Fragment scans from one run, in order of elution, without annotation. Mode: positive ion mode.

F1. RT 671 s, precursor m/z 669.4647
Strong (above 50% of base peak): m/z 669.470
Medium (15-50%): m/z 667.403 226.950
Weak (below 15%): m/z 667.486 636.908 498.910 430.911 397.150 342.189 311.295 303.192 283.263 245.126 158.964

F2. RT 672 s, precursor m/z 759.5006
Strong (above 50% of base peak): m/z 759.500
Medium (15-50%): m/z 445.291 361.198
Weak (below 15%): m/z 757.497 757.459 757.377 756.546 756.468 755.508 755.452 372.099 371.106 355.070 226.955

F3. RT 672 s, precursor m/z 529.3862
Strong (above 50% of base peak): m/z 529.384
Medium (15-50%): m/z 527.436 527.293 404.262
Weak (below 15%): m/z 526.538 526.352 523.255 518.320 465.340 253.127 189.135 163.108 158.962 127.038

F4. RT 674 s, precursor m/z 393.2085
Strong (above 50% of base peak): m/z 393.210
Weak (below 15%): m/z 391.321 391.203 356.257 351.280 342.239 322.975 314.164 267.216 262.191 226.948 158.962 119.050 90.985

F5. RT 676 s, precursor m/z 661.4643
Strong (above 50% of base peak): m/z 661.464
Medium (15-50%): m/z 659.450 658.511 343.220
Weak (below 15%): m/z 658.462 658.367 525.286 389.847 362.923 349.194 256.272 226.949 181.130 177.090

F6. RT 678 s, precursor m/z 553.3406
Strong (above 50% of base peak): m/z 497.279
Medium (15-50%): m/z 551.626 551.353 550.631 498.283
Weak (below 15%): m/z 551.831 550.383 508.543 499.279 491.410 464.538 441.213 371.230 215.142

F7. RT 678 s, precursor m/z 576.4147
Strong (above 50% of base peak): m/z 520.353 475.291
Medium (15-50%): m/z 574.349 521.359 476.304 363.173 307.109 251.048
Weak (below 15%): m/z 574.414 441.295 364.176 308.113 226.952 158.960

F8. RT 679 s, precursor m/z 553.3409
Strong (above 50% of base peak): m/z 551.357 550.384 497.279
Medium (15-50%): m/z 551.629 550.631 498.282
Weak (below 15%): m/z 551.821 551.242 519.327 499.289 442.223 441.214 296.335 122.100

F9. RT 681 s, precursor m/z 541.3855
Strong (above 50% of base peak): m/z 541.387
Medium (15-50%): m/z 507.303 305.206
Weak (below 15%): m/z 539.278 538.603 453.171 341.985 323.221 307.221 306.211 259.169 211.136 200.951 122.098

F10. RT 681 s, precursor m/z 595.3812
Strong (above 50% of base peak): m/z 595.381
Medium (15-50%): m/z 525.284
Weak (below 15%): m/z 593.513 593.385 592.392 551.377 526.284 524.371 362.932 352.892 217.102 189.086 158.964 129.090

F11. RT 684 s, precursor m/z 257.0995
Strong (above 50% of base peak): m/z 257.098
Weak (below 15%): m/z 255.180 255.148 255.106 240.268 233.895 233.111 211.076 186.895 177.127 171.026 147.121 135.072 109.081

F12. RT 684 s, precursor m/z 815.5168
Strong (above 50% of base peak): m/z 815.513
Medium (15-50%): m/z 226.953
Weak (below 15%): m/z 813.668 740.372 553.358 547.169 380.222 362.928 326.975 305.181 300.850 263.130 247.204 158.969

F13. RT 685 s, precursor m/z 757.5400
Strong (above 50% of base peak): m/z 757.539
Medium (15-50%): m/z 755.452 349.193 158.960
Weak (below 15%): m/z 754.525 715.435 693.472 473.410 430.903 331.190 311.204 293.103 122.098 120.090

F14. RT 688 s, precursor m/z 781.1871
Strong (above 50% of base peak): m/z 781.186
Weak (below 15%): m/z 779.571 779.509 521.127 505.101 447.115 446.120 445.116 373.101 372.105 371.100 357.068 283.048 282.051

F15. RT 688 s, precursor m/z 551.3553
Strong (above 50% of base peak): m/z 551.357
Medium (15-50%): m/z 481.253
Weak (below 15%): m/z 482.255 467.194 317.179 311.127 298.338 269.135 257.243 248.987 229.102 193.112 174.081 122.092

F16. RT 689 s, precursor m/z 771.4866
Strong (above 50% of base peak): m/z 771.482
Medium (15-50%): m/z 498.904 445.125 371.102 355.069 349.196 341.021 226.951 207.034 158.965
Weak (below 15%): m/z 362.927 299.059 281.048 266.994

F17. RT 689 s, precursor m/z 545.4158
Strong (above 50% of base peak): m/z 545.414
Medium (15-50%): m/z 506.392
Weak (below 15%): m/z 543.393 542.407 542.009 512.294 502.487 498.449 481.257 291.124 209.043 172.123 130.158 99.046

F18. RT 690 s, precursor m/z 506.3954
Strong (above 50% of base peak): m/z 506.395
Weak (below 15%): m/z 504.505 504.378 503.492 503.283 469.321 441.293 438.233 437.232 310.149 284.282 279.156 256.296 122.098

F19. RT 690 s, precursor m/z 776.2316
Strong (above 50% of base peak): m/z 371.099
Medium (15-50%): m/z 774.518 773.499 505.100 504.112 447.116 446.124 445.119 429.090 373.102 372.104 361.201 355.071 281.053

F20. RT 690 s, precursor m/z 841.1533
Strong (above 50% of base peak): m/z 841.153
Medium (15-50%): m/z 839.573 226.951
Weak (below 15%): m/z 839.474 838.554 837.608 837.552 772.499 771.491 702.863 581.102 430.913 320.872 223.062

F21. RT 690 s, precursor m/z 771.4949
Strong (above 50% of base peak): m/z 771.494
Medium (15-50%): m/z 498.894 430.911 371.113 349.193 226.951
Weak (below 15%): m/z 769.646 769.541 769.487 769.415 445.119 362.919 355.072 281.078

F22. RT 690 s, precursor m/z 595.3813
Strong (above 50% of base peak): m/z 595.378
Medium (15-50%): m/z 593.435 593.350 576.578 526.298 525.288 369.221
Weak (below 15%): m/z 593.408 578.575 339.226 270.321 254.252 236.236 226.952

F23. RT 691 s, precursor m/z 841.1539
Strong (above 50% of base peak): m/z 841.154 226.951
Medium (15-50%): m/z 702.873 566.891 336.929 286.182
Weak (below 15%): m/z 839.567 839.176 794.496 432.068 430.911 401.989 362.930 294.930

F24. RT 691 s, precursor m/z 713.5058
Strong (above 50% of base peak): m/z 713.498
Medium (15-50%): m/z 711.429 627.464
Weak (below 15%): m/z 711.591 711.538 710.501 691.959 688.759 628.466 541.424 401.937 373.262 311.110 130.159

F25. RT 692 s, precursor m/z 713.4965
Strong (above 50% of base peak): m/z 713.496
Weak (below 15%): m/z 711.557 711.427 710.480 709.560 709.483 629.461 628.458 627.457 582.460 543.455 541.414 269.079 99.975

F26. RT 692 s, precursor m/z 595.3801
Strong (above 50% of base peak): m/z 595.378
Medium (15-50%): m/z 171.067
Weak (below 15%): m/z 593.409 576.565 557.492 527.414 525.293 486.527 362.923 236.238 229.120 184.890 158.966 155.074

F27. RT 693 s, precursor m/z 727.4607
Strong (above 50% of base peak): m/z 727.458
Medium (15-50%): m/z 685.435 226.950
Weak (below 15%): m/z 725.565 686.440 592.816 557.503 524.823 507.298 421.366 410.756 320.857 283.187 137.089

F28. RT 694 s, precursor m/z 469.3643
Strong (above 50% of base peak): m/z 469.362
Weak (below 15%): m/z 467.537 467.361 467.244 467.208 466.530 440.425 403.212 286.029 265.962 226.949 172.115 137.056 95.090

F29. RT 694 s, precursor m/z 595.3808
Strong (above 50% of base peak): m/z 595.379
Medium (15-50%): m/z 525.285
Weak (below 15%): m/z 593.409 527.883 469.360 347.180 294.940 288.934 256.139 254.143 236.236 232.129 204.175 108.075

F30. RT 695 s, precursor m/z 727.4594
Strong (above 50% of base peak): m/z 727.455
Medium (15-50%): m/z 725.404 686.430 685.427
Weak (below 15%): m/z 725.661 725.575 725.522 725.052 724.895 688.439 303.123 265.970 226.947 199.088

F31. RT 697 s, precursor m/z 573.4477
Strong (above 50% of base peak): m/z 573.447
Weak (below 15%): m/z 571.312 570.308 570.045 509.357 439.295 319.212 271.126 254.159 226.954 151.113 135.007 123.117 122.095

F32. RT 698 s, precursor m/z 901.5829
Strong (above 50% of base peak): m/z 901.578
Medium (15-50%): m/z 624.286 623.280 606.273 605.272 549.251 226.951
Weak (below 15%): m/z 770.840 634.882 625.266 559.231 550.253 531.229 498.898

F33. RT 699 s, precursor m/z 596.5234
Strong (above 50% of base peak): m/z 596.527 550.602 526.289 236.236 226.953 155.067
Medium (15-50%): m/z 594.645 594.437 538.593 519.435 460.865 365.240 129.991 120.990

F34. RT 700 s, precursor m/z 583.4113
Strong (above 50% of base peak): m/z 583.412 327.228 279.172
Medium (15-50%): m/z 580.633 580.348 537.578
Weak (below 15%): m/z 581.649 581.365 536.572 379.912 257.189 243.941 188.110 158.961

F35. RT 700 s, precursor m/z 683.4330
Strong (above 50% of base peak): m/z 683.433
Weak (below 15%): m/z 681.508 681.408 680.550 680.446 654.639 613.344 599.265 439.214 331.169 253.064 243.943 226.950 185.096

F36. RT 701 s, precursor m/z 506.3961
Strong (above 50% of base peak): m/z 506.397
Weak (below 15%): m/z 504.511 504.403 504.283 503.503 503.332 469.340 459.222 441.293 437.239 379.851 256.295 144.077 122.095

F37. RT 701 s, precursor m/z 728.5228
Strong (above 50% of base peak): m/z 728.526
Medium (15-50%): m/z 685.431 683.488 682.482 464.317
Weak (below 15%): m/z 726.489 686.451 684.484 625.469 599.538 437.335 226.953 173.081 165.135

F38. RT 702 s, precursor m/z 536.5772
Strong (above 50% of base peak): m/z 536.577
Medium (15-50%): m/z 534.450 284.292 265.964
Weak (below 15%): m/z 534.362 533.461 533.352 492.600 469.323 469.222 401.862 368.252 226.951 208.112

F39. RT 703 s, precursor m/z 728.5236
Strong (above 50% of base peak): m/z 728.520 682.484
Medium (15-50%): m/z 725.495 686.437 685.430 684.485 683.486 464.318 226.951
Weak (below 15%): m/z 665.445 407.292 340.188 158.967 150.127

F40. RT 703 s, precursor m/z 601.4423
Strong (above 50% of base peak): m/z 601.443
Medium (15-50%): m/z 226.951
Weak (below 15%): m/z 599.458 599.416 598.382 535.401 514.228 473.324 430.918 286.233 228.209 158.957 122.096 108.975

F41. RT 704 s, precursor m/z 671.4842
Strong (above 50% of base peak): m/z 671.482
Medium (15-50%): m/z 669.468 654.478 653.461 584.397 583.394
Weak (below 15%): m/z 669.964 669.415 668.613 542.394 502.363 313.274 271.131 226.948

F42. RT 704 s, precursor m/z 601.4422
Strong (above 50% of base peak): m/z 601.442
Weak (below 15%): m/z 599.887 599.441 595.746 535.414 517.390 475.302 362.931 294.933 294.215 265.958 226.951 172.120 122.102

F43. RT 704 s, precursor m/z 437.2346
Strong (above 50% of base peak): m/z 437.233
Weak (below 15%): m/z 435.304 435.274 435.207 434.284 375.325 337.119 301.132 275.078 266.146 252.877 243.939 232.983 158.964

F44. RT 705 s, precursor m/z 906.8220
Strong (above 50% of base peak): m/z 903.580 634.872 631.250 581.213 555.234 537.225 226.951
Medium (15-50%): m/z 904.578 613.241 606.277 605.277 587.254 538.223 504.242

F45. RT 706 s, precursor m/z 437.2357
Strong (above 50% of base peak): m/z 437.236
Weak (below 15%): m/z 435.381 435.296 435.207 434.284 397.985 375.214 345.268 230.865 213.160 183.130 158.967 144.101 115.076

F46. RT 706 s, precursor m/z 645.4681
Strong (above 50% of base peak): m/z 645.469
Medium (15-50%): m/z 643.474 629.471 559.394 339.233
Weak (below 15%): m/z 643.357 642.526 630.480 604.438 576.498 560.400 409.266 340.233 265.975

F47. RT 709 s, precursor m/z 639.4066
Strong (above 50% of base peak): m/z 639.408
Medium (15-50%): m/z 636.466 569.313
Weak (below 15%): m/z 637.490 637.476 597.522 581.452 520.577 399.201 311.298 300.968 283.263 115.112 108.084

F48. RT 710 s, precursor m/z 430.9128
Strong (above 50% of base peak): m/z 226.952
Medium (15-50%): m/z 429.322 429.243 158.966
Weak (below 15%): m/z 429.179 428.222 415.275 361.195 320.859 294.936 221.135 182.899 177.093 110.085

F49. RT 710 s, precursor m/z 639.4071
Strong (above 50% of base peak): m/z 639.409
Weak (below 15%): m/z 637.395 607.388 591.351 569.316 561.453 469.359 425.154 379.230 358.261 344.227 283.263 232.899 185.139

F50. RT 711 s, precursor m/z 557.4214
Strong (above 50% of base peak): m/z 557.419
Weak (below 15%): m/z 555.521 555.437 519.776 492.419 474.347 362.921 354.019 348.712 271.173 265.960 246.186 218.933 177.098

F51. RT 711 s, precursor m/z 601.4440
Strong (above 50% of base peak): m/z 601.445
Weak (below 15%): m/z 599.461 599.349 598.458 598.391 475.304 469.366 430.914 362.929 289.247 236.175 226.951 205.089 187.080

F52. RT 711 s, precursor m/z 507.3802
Strong (above 50% of base peak): m/z 279.172
Medium (15-50%): m/z 507.381 280.174
Weak (below 15%): m/z 505.392 504.842 504.404 504.329 441.296 437.235 411.294 304.975 281.178 253.194 165.129

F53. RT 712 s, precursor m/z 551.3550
Strong (above 50% of base peak): m/z 551.355
Medium (15-50%): m/z 509.556 482.271 481.262 227.203
Weak (below 15%): m/z 549.488 549.431 465.273 317.680 283.322 255.285 254.283 245.135 218.124

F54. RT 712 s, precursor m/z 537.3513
Strong (above 50% of base peak): m/z 535.321 534.444 517.374 492.546 470.375 469.367 440.203 284.294 282.207 279.197 270.333 265.961 228.965 158.971

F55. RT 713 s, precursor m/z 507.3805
Strong (above 50% of base peak): m/z 279.173
Medium (15-50%): m/z 507.380 280.175
Weak (below 15%): m/z 505.464 505.353 505.268 504.513 504.315 504.281 469.326 441.297 438.248 437.234 281.176

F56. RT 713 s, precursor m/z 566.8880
Strong (above 50% of base peak): m/z 564.404 362.930 226.953
Medium (15-50%): m/z 564.611 563.392 527.453 483.181 430.915 379.301 294.938 265.965 198.117 158.962
Weak (below 15%): m/z 111.077

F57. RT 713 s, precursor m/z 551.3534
Strong (above 50% of base peak): m/z 551.355
Medium (15-50%): m/z 481.261
Weak (below 15%): m/z 549.373 548.856 547.337 520.815 513.408 407.209 283.057 271.170 247.205 227.129 205.049 184.888

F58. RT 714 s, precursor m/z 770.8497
Strong (above 50% of base peak): m/z 226.949
Medium (15-50%): m/z 768.612 634.877 566.887 498.896 362.922
Weak (below 15%): m/z 770.850 768.513 767.520 751.182 452.241 294.008 215.161 132.965

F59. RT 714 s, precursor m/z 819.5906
Strong (above 50% of base peak): m/z 819.592
Medium (15-50%): m/z 817.531 816.528 815.515 584.381 226.953
Weak (below 15%): m/z 755.525 687.191 619.438 539.291 523.617 316.221 217.103 139.998

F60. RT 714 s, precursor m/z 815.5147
Strong (above 50% of base peak): m/z 815.520
Medium (15-50%): m/z 226.947
Weak (below 15%): m/z 813.649 813.608 813.561 813.503 812.599 659.552 430.935 336.945 299.200 265.965 217.100 215.146

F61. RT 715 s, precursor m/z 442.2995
Strong (above 50% of base peak): m/z 442.303
Medium (15-50%): m/z 440.343 439.270 439.237 401.352 397.229 371.168 337.183 319.104 305.097 271.052 244.236 232.993 193.083

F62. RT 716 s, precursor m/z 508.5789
Strong (above 50% of base peak): m/z 508.583
Medium (15-50%): m/z 279.174
Weak (below 15%): m/z 506.533 506.399 505.318 483.235 441.299 437.238 429.311 371.173 305.170 265.965 256.269 111.044

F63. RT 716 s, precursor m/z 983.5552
Strong (above 50% of base peak): m/z 983.562 705.261 687.252
Medium (15-50%): m/z 965.563 906.822 706.267 703.240 688.251 627.234 565.474 226.949
Weak (below 15%): m/z 689.260 628.230 505.090

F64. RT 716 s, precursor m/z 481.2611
Strong (above 50% of base peak): m/z 481.263
Medium (15-50%): m/z 441.299
Weak (below 15%): m/z 479.257 442.302 441.340 431.294 413.276 270.846 243.941 242.284 217.121 187.056 149.127 149.018

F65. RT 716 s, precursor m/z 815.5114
Strong (above 50% of base peak): m/z 815.518
Medium (15-50%): m/z 813.586 150.130
Weak (below 15%): m/z 812.787 751.484 557.417 503.771 420.895 305.245 291.170 276.932 265.963 229.119 226.951

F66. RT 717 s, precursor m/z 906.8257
Strong (above 50% of base peak): m/z 631.254 555.240
Medium (15-50%): m/z 903.581 902.590 632.253 614.253 613.248 606.277 587.262 581.214 556.246 538.231 537.227 226.953

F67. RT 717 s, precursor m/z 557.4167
Strong (above 50% of base peak): m/z 557.418
Weak (below 15%): m/z 555.438 555.378 555.328 554.873 554.592 554.454 554.415 554.381 554.350 431.276 305.181 265.961 260.178

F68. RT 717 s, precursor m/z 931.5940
Strong (above 50% of base peak): m/z 931.596 565.282
Medium (15-50%): m/z 653.296 567.287 566.286 552.272 551.266
Weak (below 15%): m/z 845.605 593.265 579.255 553.272 522.591 495.571 494.565

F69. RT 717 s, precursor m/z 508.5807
Strong (above 50% of base peak): m/z 508.581
Weak (below 15%): m/z 506.573 505.418 491.452 475.439 471.346 441.297 437.239 280.180 227.155 226.951 199.102 185.074 161.018

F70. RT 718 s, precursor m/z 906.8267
Strong (above 50% of base peak): m/z 903.581 902.581 631.252 606.278 226.951
Medium (15-50%): m/z 904.576 632.253 625.288 613.244 581.218 555.236 537.226 532.242 511.254

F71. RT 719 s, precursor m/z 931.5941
Strong (above 50% of base peak): m/z 931.588 566.282 565.277
Medium (15-50%): m/z 653.292 567.290 551.261
Weak (below 15%): m/z 845.589 844.579 655.284 654.301 553.264 552.261 522.592 494.259

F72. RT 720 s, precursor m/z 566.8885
Strong (above 50% of base peak): m/z 430.913 362.923 226.952
Medium (15-50%): m/z 565.367 565.335 564.634 564.357 294.939 158.963
Weak (below 15%): m/z 522.556 519.465 431.908 313.180 282.318

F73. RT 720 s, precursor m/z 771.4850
Strong (above 50% of base peak): m/z 771.483 226.950
Medium (15-50%): m/z 566.883 498.897 430.911 362.921
Weak (below 15%): m/z 769.631 769.519 769.282 768.461 726.515 702.851 228.961 158.964

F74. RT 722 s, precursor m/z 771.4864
Strong (above 50% of base peak): m/z 771.485
Medium (15-50%): m/z 634.871 498.898 430.916 362.927 226.951
Weak (below 15%): m/z 769.708 768.497 767.556 634.978 566.884 499.903 285.220 257.112

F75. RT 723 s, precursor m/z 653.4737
Strong (above 50% of base peak): m/z 653.472
Medium (15-50%): m/z 651.439 650.467 341.206 314.277 226.953
Weak (below 15%): m/z 651.265 595.397 515.913 437.330 329.260 313.268 186.128 129.993

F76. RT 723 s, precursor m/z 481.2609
Strong (above 50% of base peak): m/z 481.261
Medium (15-50%): m/z 441.297
Weak (below 15%): m/z 478.385 447.378 439.338 438.246 407.252 296.894 286.141 284.156 275.264 270.311 217.085 211.001

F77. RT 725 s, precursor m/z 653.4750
Strong (above 50% of base peak): m/z 653.476
Medium (15-50%): m/z 650.442 447.917 362.918 341.207 130.159
Weak (below 15%): m/z 651.480 651.384 587.445 430.914 371.212 342.211 226.952 122.094

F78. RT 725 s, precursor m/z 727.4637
Strong (above 50% of base peak): m/z 727.459
Medium (15-50%): m/z 685.439 226.957
Weak (below 15%): m/z 725.541 725.439 700.532 658.451 635.534 613.418 575.437 495.353 493.323 443.958 138.139

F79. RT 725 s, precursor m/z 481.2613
Strong (above 50% of base peak): m/z 481.260
Medium (15-50%): m/z 479.327 442.305 441.291
Weak (below 15%): m/z 479.241 478.519 449.088 442.216 407.187 345.027 340.184 230.109 228.275 209.033

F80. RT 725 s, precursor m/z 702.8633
Strong (above 50% of base peak): m/z 430.913 226.950
Medium (15-50%): m/z 699.553 699.493 498.900 431.926 362.915 321.185 158.964
Weak (below 15%): m/z 671.427 566.885 314.202 227.050 136.117

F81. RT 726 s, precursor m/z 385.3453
Strong (above 50% of base peak): m/z 385.343
Weak (below 15%): m/z 383.027 382.432 367.346 324.325 317.210 317.030 185.133 184.886 131.849 119.082 109.065 107.004 90.896

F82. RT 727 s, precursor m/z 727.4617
Strong (above 50% of base peak): m/z 727.459
Medium (15-50%): m/z 686.446 685.433
Weak (below 15%): m/z 725.638 725.536 724.570 681.459 662.482 657.395 324.897 226.947 219.180 173.085 119.085

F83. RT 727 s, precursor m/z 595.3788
Strong (above 50% of base peak): m/z 595.379
Medium (15-50%): m/z 593.451 294.938
Weak (below 15%): m/z 592.633 592.438 553.446 547.027 527.292 526.287 456.322 369.236 282.315 257.054 227.202

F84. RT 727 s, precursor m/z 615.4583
Strong (above 50% of base peak): m/z 615.457 613.341
Weak (below 15%): m/z 613.477 503.320 494.547 480.946 475.303 427.341 408.195 369.890 357.241 285.290 226.088 109.097

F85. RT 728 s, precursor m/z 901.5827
Strong (above 50% of base peak): m/z 901.584 605.274
Medium (15-50%): m/z 625.272 624.289 623.286 622.270 606.275 565.241 559.232 549.246 531.237
Weak (below 15%): m/z 560.233 430.910 226.954

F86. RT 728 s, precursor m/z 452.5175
Strong (above 50% of base peak): m/z 452.517
Weak (below 15%): m/z 450.320 449.218 426.730 413.264 408.320 393.201 319.256 243.942 229.268 214.084 197.087 194.079 127.032

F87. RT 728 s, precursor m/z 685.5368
Strong (above 50% of base peak): m/z 683.433
Medium (15-50%): m/z 685.534 683.492 597.448
Weak (below 15%): m/z 682.512 667.522 648.386 617.453 598.447 556.445 421.324 396.427 227.954 150.127

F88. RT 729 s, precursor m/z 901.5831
Strong (above 50% of base peak): m/z 901.587 605.279
Medium (15-50%): m/z 625.266 623.287 622.281 606.281 559.234 550.255 549.248 538.259 532.242 531.239 226.952
Weak (below 15%): m/z 565.247

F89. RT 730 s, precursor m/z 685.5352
Strong (above 50% of base peak): m/z 683.440
Medium (15-50%): m/z 685.539 667.520
Weak (below 15%): m/z 682.528 597.451 555.443 516.403 430.906 337.136 280.103 271.079 215.141 151.134 151.075

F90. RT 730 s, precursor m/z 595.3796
Strong (above 50% of base peak): m/z 595.383 593.455
Medium (15-50%): m/z 525.285
Weak (below 15%): m/z 593.530 593.329 526.292 426.186 333.234 325.919 279.231 265.963 226.949 187.064 155.083

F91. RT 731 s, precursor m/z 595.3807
Strong (above 50% of base peak): m/z 595.384 593.456
Medium (15-50%): m/z 593.405 592.341 553.462 526.287 525.284
Weak (below 15%): m/z 592.502 558.562 525.391 454.534 251.214 216.087 129.988

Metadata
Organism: Cyanobacteria
Acquired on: maXis
Preparation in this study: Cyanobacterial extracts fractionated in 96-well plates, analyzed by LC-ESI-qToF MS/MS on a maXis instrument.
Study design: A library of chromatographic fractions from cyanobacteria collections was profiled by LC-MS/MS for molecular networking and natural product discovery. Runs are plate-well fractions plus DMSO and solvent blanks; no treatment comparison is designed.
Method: LC-ESI-qToF MS/MS, maXis
Dataset: Cyanobacteria
